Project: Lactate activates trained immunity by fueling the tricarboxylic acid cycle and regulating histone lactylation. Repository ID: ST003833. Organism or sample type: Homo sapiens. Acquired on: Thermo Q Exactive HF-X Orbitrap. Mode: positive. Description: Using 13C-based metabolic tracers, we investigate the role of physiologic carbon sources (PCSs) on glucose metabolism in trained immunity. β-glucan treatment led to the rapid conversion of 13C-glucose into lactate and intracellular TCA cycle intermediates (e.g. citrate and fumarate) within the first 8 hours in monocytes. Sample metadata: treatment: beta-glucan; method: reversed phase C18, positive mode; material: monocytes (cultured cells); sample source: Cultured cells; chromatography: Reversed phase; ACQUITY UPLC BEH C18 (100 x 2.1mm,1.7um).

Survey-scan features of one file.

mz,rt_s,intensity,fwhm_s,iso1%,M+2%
404.732,663,2.0e4,5,33,-
409.753,663,2.0e4,18,-,-
396.745,663,2.0e4,4,47,-
645.303,663,1.6e4,7,41,-
456.745,663,1.2e4,3,66,-
417.240,663,1.2e4,6,-,-
428.742,663,1.1e4,6,-,-
431.737,663,1.1e4,6,70,-
480.755,663,1.1e4,3,69,-
412.414,663,1.0e4,4,-,-
494.719,663,9.8e3,4,-,-
639.261,663,9.7e3,4,-,-
627.292,663,9.5e3,6,-,-
427.354,663,9.5e3,4,-,-
597.487,663,5.8e4,3,39,10
458.435,663,1.7e4,5,39,-
405.312,663,1.4e4,3,-,-
628.550,663,1.1e4,5,55,-
533.417,663,1.1e4,4,37,-
528.462,663,1.1e4,3,-,-
396.716,663,9.4e3,3,46,-
623.504,663,9.4e3,4,46,-
416.365,663,9.1e3,3,-,-
631.565,664,3.2e4,4,42,-
593.513,664,1.3e4,3,-,-
465.391,664,9.8e3,3,-,-
483.419,665,1.4e4,8,33,-
574.459,665,1.4e4,3,38,-
500.482,665,1.3e4,2,35,-
637.554,665,9.8e3,3,52,-
421.225,665,1.1e5,4,-,-
405.749,665,8.8e4,3,51,-
460.281,665,6.0e4,4,22,-
423.721,665,3.3e4,4,60,-
414.754,665,3.0e4,4,55,-
508.282,665,2.1e4,4,37,-
420.726,665,2.0e4,4,-,-
478.294,665,1.5e4,8,-,-
592.493,665,1.1e4,4,40,-
423.380,665,1.0e4,3,-,-
427.772,667,1.7e4,2,-,-
444.744,668,1.1e5,5,67,-
436.266,668,2.7e4,6,-,-
436.757,668,2.2e4,5,61,-
507.726,668,2.2e4,6,-,-
486.282,668,1.6e4,4,62,-
499.739,668,1.4e4,6,-,-
456.259,668,1.3e4,5,-,-
446.245,668,1.1e4,5,61,-
392.731,668,9.7e3,8,-,-
435.777,668,8.7e4,5,68,-
437.769,669,1.5e4,7,54,-
435.764,669,1.5e5,5,-,-
504.335,669,4.8e4,5,-,-
470.306,669,1.6e4,5,59,-
445.747,669,1.5e4,5,-,-
436.780,669,1.4e4,4,-,-
609.486,669,1.3e4,5,40,-
441.750,669,6.5e4,5,-,-
615.261,669,4.5e4,18,-,-
468.755,669,2.4e4,6,53,-
427.414,669,2.3e4,5,32,-
476.741,669,1.6e4,6,62,-
449.396,669,1.5e4,4,30,-
508.228,669,1.2e4,5,68,-
483.732,669,1.2e4,5,52,-
458.256,669,9.5e3,5,70,-
446.435,670,1.7e4,4,31,-
444.752,670,9.2e3,7,-,-
509.723,670,9.2e3,5,57,-
401.738,671,4.2e4,4,46,-
409.724,671,3.5e4,4,46,-
409.225,671,1.4e4,4,-,-
554.477,671,1.3e4,4,48,-
465.260,671,9.6e3,13,-,-
597.487,671,9.4e3,4,-,-
603.292,672,1.3e5,14,-,-
579.534,672,8.1e4,7,43,6
423.739,672,5.3e4,4,53,-
464.313,672,5.1e4,4,23,-
415.753,672,5.1e4,4,58,-
619.526,672,3.5e4,9,38,-
443.409,672,2.3e4,3,26,-
465.391,672,2.0e4,3,29,-
423.241,672,1.6e4,3,-,-
407.764,672,1.4e4,3,66,-
562.518,672,1.3e4,3,42,-
425.398,672,1.3e4,3,48,-
557.286,672,1.1e4,14,39,-
393.749,672,1.1e4,4,62,-
605.298,672,1.0e4,14,-,-
495.159,672,9.6e3,12,-,-
580.303,672,9.2e3,8,38,-
544.508,672,1.2e4,3,41,-
407.737,672,9.1e3,8,44,-
635.502,673,4.4e4,4,46,8
476.313,673,4.3e4,6,-,-
579.269,673,1.5e4,13,-,-
405.241,673,1.1e4,6,-,-
645.484,674,3.4e4,5,43,-
